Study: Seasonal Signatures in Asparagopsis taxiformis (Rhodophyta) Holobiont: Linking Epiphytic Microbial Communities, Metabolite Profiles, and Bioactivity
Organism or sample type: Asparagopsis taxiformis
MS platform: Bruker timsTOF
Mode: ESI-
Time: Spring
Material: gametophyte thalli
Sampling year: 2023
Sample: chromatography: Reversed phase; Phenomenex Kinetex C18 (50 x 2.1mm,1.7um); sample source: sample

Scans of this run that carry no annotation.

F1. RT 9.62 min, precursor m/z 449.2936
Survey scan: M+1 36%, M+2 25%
283.1330 15
363.1844 100
364.1893 22
365.1808 23
381.1985 17
433.2656 75
434.2716 25
435.2607 13

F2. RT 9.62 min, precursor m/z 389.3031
329.2904 100

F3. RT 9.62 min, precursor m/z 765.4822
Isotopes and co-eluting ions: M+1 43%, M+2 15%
225.0059 1
765.4824 100

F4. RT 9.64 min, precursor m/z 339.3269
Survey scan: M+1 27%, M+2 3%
295.2621 12
339.3266 100

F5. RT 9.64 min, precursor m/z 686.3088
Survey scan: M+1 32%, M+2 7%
312.2922 66
641.5728 100
642.5786 42

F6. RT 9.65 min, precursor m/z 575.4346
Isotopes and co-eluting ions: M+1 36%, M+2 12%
126.9035 16
239.1997 50
240.2046 19
241.2159 35
333.2081 53
334.2113 16
573.4082 14
575.4332 100

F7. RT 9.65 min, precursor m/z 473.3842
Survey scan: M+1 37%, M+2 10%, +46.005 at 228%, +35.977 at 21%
473.3815 100

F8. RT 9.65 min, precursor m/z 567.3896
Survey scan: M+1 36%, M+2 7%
107.0509 41
115.0751 98
135.0451 85
181.0889 84
187.0984 42
189.0574 45
265.1815 100
307.1132 75
309.1710 47
363.1787 42
393.2614 87
437.2514 37
567.3863 100

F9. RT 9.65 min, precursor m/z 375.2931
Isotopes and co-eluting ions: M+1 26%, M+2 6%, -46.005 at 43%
208.9691 100

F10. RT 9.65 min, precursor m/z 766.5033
126.9049 38
225.0058 100
255.2331 81
489.7970 28
529.2557 37

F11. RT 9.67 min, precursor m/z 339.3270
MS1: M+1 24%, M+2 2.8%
295.2637 15
339.3267 100

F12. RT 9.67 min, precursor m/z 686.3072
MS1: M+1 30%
312.2880 67
445.8963 22
641.5741 100
642.5777 64

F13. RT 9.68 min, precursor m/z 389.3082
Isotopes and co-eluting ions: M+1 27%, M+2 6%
329.2846 100

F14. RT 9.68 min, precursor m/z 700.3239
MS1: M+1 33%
312.2902 100
313.2942 33
456.2668 12
476.2744 25
477.2801 6
496.2823 17
516.2867 23
517.2838 7
641.5713 65
642.5779 20
655.4304 7

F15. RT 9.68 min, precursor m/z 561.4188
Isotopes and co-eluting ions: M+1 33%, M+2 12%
227.2025 100
228.2020 23
241.2188 59
242.2218 18
319.1977 11
333.2124 25
561.4202 73

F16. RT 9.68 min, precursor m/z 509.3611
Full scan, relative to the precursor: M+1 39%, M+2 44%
363.1914 100

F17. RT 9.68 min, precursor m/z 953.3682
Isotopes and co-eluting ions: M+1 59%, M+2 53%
126.9056 33
295.2628 26
953.3734 100

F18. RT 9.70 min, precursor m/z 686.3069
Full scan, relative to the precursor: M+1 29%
312.2883 66
496.2823 22
641.5718 100
642.5782 24

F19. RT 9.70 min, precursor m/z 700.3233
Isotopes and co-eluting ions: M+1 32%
126.9060 6
312.2650 6
312.2911 100
313.2893 13
369.3013 14
370.3004 7
426.2795 5
456.2707 9
476.2756 12
477.2785 8
478.2708 6
496.2858 15
516.2871 14
641.5425 10
641.5739 71
642.5797 15

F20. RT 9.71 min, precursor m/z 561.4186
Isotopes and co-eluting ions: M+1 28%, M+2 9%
227.2021 96
228.2072 15
241.2157 34
242.2182 14
333.2083 33
493.2594 11
561.4230 100

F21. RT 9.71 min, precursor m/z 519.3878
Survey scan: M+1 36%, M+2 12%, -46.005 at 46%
112.9848 11
473.3835 100
474.3862 37
475.3881 17

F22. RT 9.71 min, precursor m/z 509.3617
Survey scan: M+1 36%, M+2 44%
363.1696 59
363.1840 100

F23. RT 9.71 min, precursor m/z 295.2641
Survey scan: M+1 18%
295.2645 100

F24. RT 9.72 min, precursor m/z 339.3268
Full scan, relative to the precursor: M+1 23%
295.2650 5
339.3271 100

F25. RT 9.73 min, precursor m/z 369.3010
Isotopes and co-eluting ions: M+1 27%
100.0115 100

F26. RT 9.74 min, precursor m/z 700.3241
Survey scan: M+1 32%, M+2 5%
208.0258 4
264.9906 7
282.8724 5
305.0038 9
312.2919 100
313.2945 10
369.3000 38
370.3022 14
437.2602 4
456.2756 7
476.2758 20
477.2690 5
477.2894 5
496.2826 18
516.2868 15
540.2637 4
540.2737 5
560.2782 5
641.5692 39
642.5768 10

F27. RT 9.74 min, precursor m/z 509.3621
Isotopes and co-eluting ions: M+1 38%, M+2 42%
493.2373 100

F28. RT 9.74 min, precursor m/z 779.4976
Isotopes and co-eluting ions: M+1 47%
779.4992 100

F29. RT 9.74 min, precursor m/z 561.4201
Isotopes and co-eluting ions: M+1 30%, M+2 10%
227.2020 100
241.2188 40
242.2118 17
319.1981 14
333.2095 36
493.2679 16
561.4199 97

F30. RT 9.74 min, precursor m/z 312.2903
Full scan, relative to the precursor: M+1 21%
312.2956 100

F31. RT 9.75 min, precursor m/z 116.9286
100.9256 100
116.9275 81

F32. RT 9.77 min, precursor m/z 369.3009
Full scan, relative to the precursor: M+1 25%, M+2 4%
100.0123 100

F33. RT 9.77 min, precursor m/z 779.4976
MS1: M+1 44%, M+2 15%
305.1977 5
779.4939 100

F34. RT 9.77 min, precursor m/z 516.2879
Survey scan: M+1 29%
116.9286 72
126.9058 100

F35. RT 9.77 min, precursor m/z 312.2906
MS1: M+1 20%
126.9044 100

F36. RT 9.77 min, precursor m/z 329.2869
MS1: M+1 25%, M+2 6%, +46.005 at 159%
283.2622 5
311.2772 6
313.2564 15
329.2870 100

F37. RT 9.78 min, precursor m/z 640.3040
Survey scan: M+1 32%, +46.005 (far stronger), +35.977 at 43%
161.1006 100

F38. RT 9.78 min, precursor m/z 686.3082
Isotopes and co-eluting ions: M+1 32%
126.9059 19
134.8964 19
312.2922 100
476.2609 17
641.5757 80
642.5726 25

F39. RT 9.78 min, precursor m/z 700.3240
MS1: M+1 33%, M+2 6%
264.9886 4
305.0027 4
312.2907 100
313.2949 23
314.2914 4
369.2990 14
426.2776 5
436.2672 5
456.2666 11
476.2734 17
477.2782 4
496.2820 12
516.2817 8
641.5707 35
642.5742 9

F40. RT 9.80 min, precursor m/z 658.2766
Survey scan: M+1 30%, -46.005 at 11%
284.2601 79
312.2924 100
